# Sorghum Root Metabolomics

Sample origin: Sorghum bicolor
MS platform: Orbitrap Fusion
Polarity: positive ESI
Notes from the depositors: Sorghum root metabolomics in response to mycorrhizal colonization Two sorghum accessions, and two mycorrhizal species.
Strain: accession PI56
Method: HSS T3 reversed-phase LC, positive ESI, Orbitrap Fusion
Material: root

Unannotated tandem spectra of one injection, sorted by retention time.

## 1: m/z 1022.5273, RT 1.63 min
290.847 <100>
206.886 <87>
122.924 <79>
274.873 <44>
442.796 <16>
292.844 <15>
358.835 <15>
208.883 <13>
190.912 <11>
124.922 <10>
374.809 <7>
458.771 <7>
276.873 <6>
562.943 <6>
510.781 <6>
354.770 <6>
580.026 <5>
602.476 <5>
279.845 <5>

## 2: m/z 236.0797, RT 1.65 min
162.043 <100>
149.011 <30>
177.066 <21>
170.171 <3>
165.156 <3>

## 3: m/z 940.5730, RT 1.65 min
122.924 <100>
206.885 <97>
290.847 <72>
274.873 <42>
292.845 <41>
208.972 <39>
344.998 <37>
208.884 <32>
276.871 <28>
124.922 <23>
638.988 <13>
292.934 <12>
314.910 <12>
254.285 <11>
315.901 <10>

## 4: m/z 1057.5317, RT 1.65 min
206.885 <100>
122.924 <92>
290.847 <85>
274.873 <51>
208.972 <32>
345.001 <22>
358.834 <18>
442.796 <17>
181.961 <14>
292.845 <13>
222.987 <13>
208.884 <11>
190.913 <11>
120.924 <10>
523.582 <10>
96.134 <9>

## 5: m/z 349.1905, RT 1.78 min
104.106 <100>
173.508 <32>
184.063 <22>
175.118 <7>
147.235 <5>
93.190 <4>
128.643 <4>

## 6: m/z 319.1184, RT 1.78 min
184.064 <100>
104.106 <37>
136.061 <20>

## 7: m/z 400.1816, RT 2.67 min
136.061 <100>
268.103 <43>
250.094 <6>
232.082 <6>

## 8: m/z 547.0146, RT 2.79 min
310.998 <100>
354.987 <95>
372.998 <94>
329.008 <53>
336.977 <45>
216.992 <40>
283.003 <39>
235.003 <31>
239.012 <26>
267.008 <25>
301.013 <15>
292.987 <14>
285.021 <12>
191.011 <9>
253.012 <8>
257.023 <8>
311.037 <7>
163.018 <6>
494.230 <6>
438.925 <6>

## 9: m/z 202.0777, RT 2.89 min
157.076 <100>
130.065 <88>
185.071 <5>
202.077 <3>

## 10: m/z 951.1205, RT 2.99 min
492.139 <100>
362.076 <24>
474.129 <17>
403.091 <8>
456.118 <6>
344.066 <4>
202.107 <4>
492.056 <3>
419.074 <2>

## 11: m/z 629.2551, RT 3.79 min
188.070 <100>
205.097 <13>
390.210 <5>
158.931 <5>
159.090 <4>
198.986 <4>
527.888 <4>
99.005 <4>

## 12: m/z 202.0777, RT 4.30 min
86.096 <100>
173.511 <17>
132.101 <11>
117.672 <4>
102.590 <4>
98.356 <4>
